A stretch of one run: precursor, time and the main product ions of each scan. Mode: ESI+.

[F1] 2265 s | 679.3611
184.1231 13
215.1115 9
222.9922 8
339.4140 13
340.6509 12
366.4324 9
373.4170 13
379.3015 16
451.3322 7
467.1109 8
497.0856 11
545.7609 8
561.6646 7
565.1797 7
582.4359 14
585.4219 9
594.0799 24
603.6749 10
605.6530 7
619.4341 7
621.3126 12
622.6420 11
623.3636 15
635.1478 8
636.5016 18
643.6722 17
661.4188 100
662.5728 43

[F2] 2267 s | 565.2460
271.1679 8
279.0481 6
335.1511 15
453.1499 6
509.2203 100
547.5135 5

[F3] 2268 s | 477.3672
109.0596 4
392.7842 4
405.4670 11
407.4784 4
417.4151 8
419.4214 8
420.4297 8
421.3870 18
432.4890 4
435.4905 5
458.4727 16
459.4760 100
460.4157 27

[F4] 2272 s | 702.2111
206.9910 6
222.9547 18
224.9669 7
281.0141 11
297.0454 14
315.1100 7
341.0068 6
355.0432 38
364.2421 9
371.0543 43
429.0444 100
444.4890 6
445.1025 82
463.1372 4
484.1330 5
503.2682 9
519.2769 8
617.2209 6
642.4437 7
643.6618 4
644.5959 6
646.3368 5
651.1611 8
667.0988 57
683.5685 7
684.5157 16
685.4126 12

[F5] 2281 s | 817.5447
219.1377 9
576.3129 100
632.3494 93
688.4217 14

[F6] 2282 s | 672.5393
363.3736 4
475.4790 46
500.4361 5
501.5011 8
560.4939 100
612.5872 26
657.6234 4

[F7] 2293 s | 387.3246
173.0959 10
201.1039 100
219.1288 9
369.3878 13
370.3880 5

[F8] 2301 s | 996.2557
340.0001 15
622.2925 100
640.2253 49
856.5002 5
979.1935 6

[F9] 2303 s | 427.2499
111.0437 1
164.9851 1
179.0011 10
180.9802 3
192.9801 1
194.9959 16
196.9757 2
197.0117 5
210.9908 9
213.0069 3
214.9855 1
229.0015 5
247.0636 14
261.0792 5
263.0587 13
265.0742 12
277.0739 3
279.0539 6
279.0901 8
281.0691 5
295.0847 3
297.0643 2
329.1419 3
345.1396 2
345.1664 1
347.1524 4
363.1449 1
427.2513 100

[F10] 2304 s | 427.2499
111.0634 7
129.0330 18
178.9501 60
185.0986 11
194.9415 41
203.2213 7
211.0130 9
247.0079 93
248.0250 9
261.0782 74
263.0302 49
265.0049 23
269.1742 75
277.1359 18
279.0518 34
287.2643 18
295.0673 9
297.1767 7
315.2264 14
329.1314 100
343.2984 9
345.2065 20
347.1496 35
367.1633 20
391.3927 12
408.5029 19
409.4114 52
410.3676 12

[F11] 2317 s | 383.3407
123.1168 10
137.1514 13
149.1346 6
163.1982 4
229.2818 4
233.2532 9
239.2823 5
245.2544 10
253.1532 6
257.2917 6
265.2973 5
271.2602 14
281.1960 21
295.3226 7
299.3267 12
301.3452 5
309.3179 7
311.2846 9
323.3481 81
325.3655 5
326.2910 4
327.1765 15
339.2690 6
346.3920 7
347.3688 9
364.4431 30
365.4241 100
366.3838 7

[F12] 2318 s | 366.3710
83.1152 5
102.1366 100
111.1455 8
137.1505 10
139.0879 5
149.1568 5
156.1992 6
170.1830 15
184.2038 23
198.2307 36
212.1292 25
226.2749 27
240.2216 27
247.2834 37
254.2364 17
265.3004 15
282.3468 30
296.3610 21
306.2425 9
308.2503 8
324.3466 9
331.4114 19
336.7526 6
338.4161 10
348.3134 74
349.3475 60
350.3053 5

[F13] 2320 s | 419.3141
85.0326 31
126.9989 87
141.1524 4
148.9275 22
261.0597 6
275.0428 100
289.0977 6
293.1184 66

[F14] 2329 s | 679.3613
184.0094 11
261.0388 7
268.0154 12
279.2706 7
312.3539 10
336.3079 7
359.3111 9
366.2780 7
521.6708 8
536.2812 9
591.5223 13
594.0199 40
605.5009 25
606.5047 7
616.4545 9
618.7361 23
619.6351 41
620.7538 17
621.5630 38
622.4078 7
623.4866 42
629.3015 7
633.5098 9
635.5916 15
643.5895 12
660.7032 18
661.5462 100
662.5538 76

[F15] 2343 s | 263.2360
81.0540 5
109.0471 10
121.0512 6
123.0475 8
135.0590 5
137.0824 6
149.0741 11
151.1031 6
161.0889 5
163.0760 8
165.0922 7
175.0998 7
189.1196 5
245.1982 100

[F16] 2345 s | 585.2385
211.1379 42
340.0090 28
566.4055 5
567.5417 23
568.2378 100

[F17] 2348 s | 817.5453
219.1893 7
459.3317 11
479.1787 21
481.3080 8
526.2108 12
576.3040 40
632.3745 53
687.8127 19
688.4530 100
733.1171 4
742.9217 6
744.3193 59
773.2321 5
799.7195 20
800.6450 22
817.5455 27

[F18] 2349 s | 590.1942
269.2324 8
279.2293 6
291.2476 11
306.2635 8
334.3643 8
394.2965 11
395.2883 8
437.8893 6
441.2529 9
473.4696 12
474.4807 6
487.5870 12
491.6003 18
505.3932 21
516.4923 7
517.4034 11
529.6108 7
530.3494 29
531.6271 23
532.6298 20
533.5359 9
546.4019 6
553.6935 8
554.6257 15
571.5571 91
572.5560 79
573.5907 100
579.1609 8

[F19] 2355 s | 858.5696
184.0981 9
356.3271 9
425.5013 9
523.7529 9
547.5600 9
561.5504 10
598.6627 10
640.4923 8
659.7280 17
673.7072 100
718.9798 9
757.6757 8
769.6002 13
770.9251 19
771.6780 52
773.3571 12
774.2336 8
789.0471 12
798.6855 25
799.6563 16
800.6958 31
813.7387 9
814.6217 9
826.7215 8
838.7678 15
840.1680 17
840.9543 42
841.8420 13

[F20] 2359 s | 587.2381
211.2138 29
213.2184 4
340.0421 5
341.0182 5
342.1363 19
447.5367 14
474.5207 26
502.3830 4
515.5355 5
527.4850 6
529.6362 7
568.5270 10
569.5284 49
570.2974 100

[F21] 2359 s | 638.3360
337.0236 8
393.0873 11
394.0898 8
470.1241 5
525.1785 12
526.1827 39
581.2418 12
582.2454 100

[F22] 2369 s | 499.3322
387.2085 15
443.2706 100
499.3335 14

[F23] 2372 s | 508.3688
314.3416 100
490.4691 6

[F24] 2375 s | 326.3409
111.0583 5
127.1136 6
182.9792 10
225.0895 6
242.2602 8
249.2196 4
251.0803 24
254.2355 8
266.2469 27
267.1565 13
268.6984 6
280.2596 10
290.3541 10
291.2892 5
298.3197 7
308.3230 100
309.1994 20
309.9991 7

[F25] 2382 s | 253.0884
99.0551 6
109.0473 4
121.0524 4
138.0452 10
153.1112 6
155.1579 5
165.1351 4
169.1767 4
177.1365 4
178.1681 4
179.1294 4
193.0348 36
195.0227 64
196.1927 17
207.2605 10
210.9943 56
217.2134 22
235.1233 100
236.1437 24

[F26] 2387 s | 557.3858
119.1493 28
125.0215 28
128.9545 45
139.1841 31
142.8846 31
142.9435 28
164.9209 84
210.9899 28
251.2289 30
260.3036 32
281.9606 31
308.6664 28
322.7801 26
365.9489 35
399.2156 29
429.3524 38
461.3447 32
523.4482 43
533.1490 33
539.4371 47
540.4814 100

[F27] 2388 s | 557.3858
217.1533 8
276.1317 6
278.3456 9
325.3518 7
363.2130 10
364.3549 6
387.2844 6
407.3864 10
412.4986 7
414.5064 7
427.3742 9
428.4662 6
445.2863 6
472.0664 16
473.1221 12
481.4496 12
483.3777 6
497.3366 19
499.3756 32
501.2500 24
505.5747 10
521.5539 11
522.5881 21
523.6228 8
538.6353 51
539.4804 97
540.4487 100
548.3042 13

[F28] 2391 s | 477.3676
403.4861 5
405.4271 13
417.2497 16
421.4614 9
441.4196 8
458.4764 14
459.4367 100
460.4118 27

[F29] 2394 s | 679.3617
184.1141 23
365.2704 9
367.2107 10
396.4788 10
429.3474 10
462.0617 8
536.5990 7
539.5389 14
549.0598 13
561.4780 18
567.4947 9
581.6030 15
594.4847 18
595.4476 15
597.5514 17
605.5900 11
607.5026 9
611.7698 7
619.5940 54
621.3693 40
622.3285 12
623.5208 18
633.0641 8
643.6542 25
644.7007 7
660.9120 36
661.7542 100
662.5251 54

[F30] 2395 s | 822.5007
386.1829 37
604.3753 100
822.4933 26

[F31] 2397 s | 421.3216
85.1080 15
86.1059 7
123.0655 5
127.0525 29
128.0312 24
129.0962 5
136.0504 4
148.9556 18
149.9689 15
151.0160 9
251.1166 6
275.1535 14
276.1634 41
277.1543 41
291.2448 5
293.2253 8
294.2228 17
295.2339 18
339.1937 5
361.3540 14
363.3155 7
375.4036 4
376.4403 7
403.4185 100
404.3871 13

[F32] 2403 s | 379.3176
95.0642 5
123.1019 7
137.1090 9
179.1725 6
183.1569 5
193.1642 5
207.2169 4
239.2608 6
253.2758 5
263.2618 5
267.2271 7
277.2741 7
305.3508 5
319.3276 9
323.4016 7
333.3142 6
361.3577 100
370.9629 5

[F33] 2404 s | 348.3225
97.0809 12
123.0643 4
134.0048 8
150.9966 7
162.9301 5
179.2104 6
187.0303 5
191.1695 4
194.2202 8
206.1615 5
230.0544 19
234.0843 5
236.1722 5
237.2176 5
286.3012 7
288.1186 6
289.2585 13
302.3250 7
304.3118 9
306.1248 4
319.3184 11
320.2924 25
330.3224 100
331.3527 28
333.3383 5

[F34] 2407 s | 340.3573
266.2646 9
267.3062 5
284.3360 46
285.3304 33
286.3279 100
296.3506 10

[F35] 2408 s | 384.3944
103.0463 16
175.1157 14
271.2823 5
272.3123 7
310.3567 11
312.3659 6
323.3478 59
337.3837 6
342.3203 12
348.4024 7
366.3503 100
367.4095 32

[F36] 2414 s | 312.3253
71.1008 5
95.0670 8
123.0710 4
137.1742 4
152.1683 6
170.1679 8
172.0966 6
180.2173 4
181.1721 4
198.2559 11
227.0009 16
228.2547 7
252.1905 8
253.1907 5
254.1426 10
255.2513 5
256.2485 5
257.2710 8
268.3349 8
270.2376 5
271.1767 6
276.2878 19
277.3251 24
280.2451 11
284.3115 14
285.1920 5
294.1795 100
295.2468 76

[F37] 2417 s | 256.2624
83.1118 4
88.0955 15
102.1160 12
116.0738 5
123.1469 5
124.0569 6
128.0501 8
137.0681 5
140.0943 4
149.0598 4
164.1330 6
172.1952 9
214.1313 5
219.2293 9
220.1978 62
221.2108 20
237.2885 7
238.1956 100
239.2549 44

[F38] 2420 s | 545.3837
261.2399 4
457.3767 7
458.2832 5
461.2597 4
471.5383 6
472.7275 5
483.4545 4
485.4062 6
487.5199 11
489.2571 6
498.5975 8
499.3467 5
501.1942 9
502.3477 8
509.4301 13
510.5444 11
526.5061 30
527.5397 100
528.5402 19
533.6564 5

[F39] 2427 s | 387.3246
173.0159 12
201.0461 100
219.1257 8
243.1368 7
369.3574 9

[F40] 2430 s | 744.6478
184.0148 67
311.2866 57
388.7020 10
399.2410 9
405.2706 31
406.2994 33
431.2901 43
432.2919 91
433.3004 86
434.2227 21
445.2902 11
459.2805 53
460.2572 81
463.2766 18
479.3614 13
518.5877 9
556.4844 14
603.6660 52
659.2897 54
660.3505 11
684.5845 20
685.5459 33
686.5714 32
687.4774 10
700.7154 11
726.6100 100
727.6936 31
728.4425 9

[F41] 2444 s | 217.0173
101.0597 1
111.0439 8
114.0912 3
147.1161 1
155.0704 26
157.0967 3
161.0962 1
173.0808 15
175.1123 1
177.0078 2
189.0899 1
199.0964 2
217.0181 100

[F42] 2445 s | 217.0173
114.1094 6
115.0849 19
144.1424 4
155.1304 42
157.0948 100
161.1158 18
173.1286 30
176.0949 9
198.0838 5
199.0925 56

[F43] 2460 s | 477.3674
391.4773 4
405.3928 6
417.3489 8
419.3953 13
458.5215 6
459.4886 100
460.4253 24

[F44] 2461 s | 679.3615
184.0070 10
297.2407 8
314.2927 8
323.1952 9
381.3227 11
455.4125 9
531.3871 9
540.0211 8
549.4337 8
563.3443 11
567.5822 8
579.3143 8
583.6656 8
591.7894 7
594.4044 13
605.6125 12
619.6768 23
621.5236 16
623.5998 35
633.9288 8
637.4789 9
643.5519 17
644.5813 9
647.6811 7
648.9610 10
660.7442 18
661.5907 100
662.5167 45

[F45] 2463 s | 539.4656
395.3509 8
449.4163 15
467.4377 100
521.4447 40

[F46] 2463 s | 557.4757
123.1158 8
128.9538 13
130.8427 7
138.8947 7
156.9136 8
176.9309 6
198.2443 8
200.1924 8
242.2895 7
261.1995 7
292.2012 33
389.1841 11
414.8477 7
445.2506 100
449.7999 7
501.3130 42
508.5211 7
522.4741 7
526.0628 8

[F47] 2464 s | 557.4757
292.2256 6
445.3807 7
475.3976 4
501.3675 37
522.6038 5
539.4871 100
540.4745 26

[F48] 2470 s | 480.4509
140.1551 6
155.1078 4
194.1884 5
368.3032 5
394.9550 12
405.4775 6
406.4363 11
417.4738 6
420.3526 7
421.2829 5
422.3898 20
424.4886 7
434.5123 12
435.4354 9
443.5441 5
445.4818 6
452.5183 6
461.4006 33
462.4522 100
463.3965 42

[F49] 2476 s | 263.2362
109.0251 11
121.0900 5
123.0491 10
135.0292 9
137.0454 7
149.0985 8
151.0353 6
161.0498 5
163.1192 10
165.1992 10
175.1825 5
179.1992 4
189.2222 5
245.2182 100

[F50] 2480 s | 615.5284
141.0866 25
289.1388 5
334.3065 6
363.3025 8
387.2008 6
419.2171 51
427.2738 5
475.3417 100
501.5763 6
503.5053 22
504.4453 5
530.2521 5
531.2494 10
543.5581 5
555.5858 11
556.5101 18
557.5621 57
559.4359 6
569.6920 5
571.3644 9
573.3513 5
579.6083 18
585.6564 9
597.4931 81
598.4335 40
600.6309 5
606.5428 8
607.2778 10

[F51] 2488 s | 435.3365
85.0918 27
86.0801 16
99.0090 12
127.0605 35
128.0675 23
141.0255 31
142.0879 19
149.0154 10
171.1910 14
275.1023 11
276.1264 27
277.2036 24
289.2075 11
290.1910 20
291.1305 24
293.2239 11
294.2040 14
295.1915 23
308.2698 9
309.2285 21
322.9625 19
375.3692 11
377.3170 51
379.2198 8
399.4194 11
416.4084 8
417.3804 100
418.3220 31

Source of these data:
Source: Homo sapiens
MS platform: LTQ Orbitrap Velos
Treatment: MERS-CoV expressing RFP infection
Method: lipidomics, positive mode
Material: Calu-3 2B4 cells
Time: 18 hours
Study: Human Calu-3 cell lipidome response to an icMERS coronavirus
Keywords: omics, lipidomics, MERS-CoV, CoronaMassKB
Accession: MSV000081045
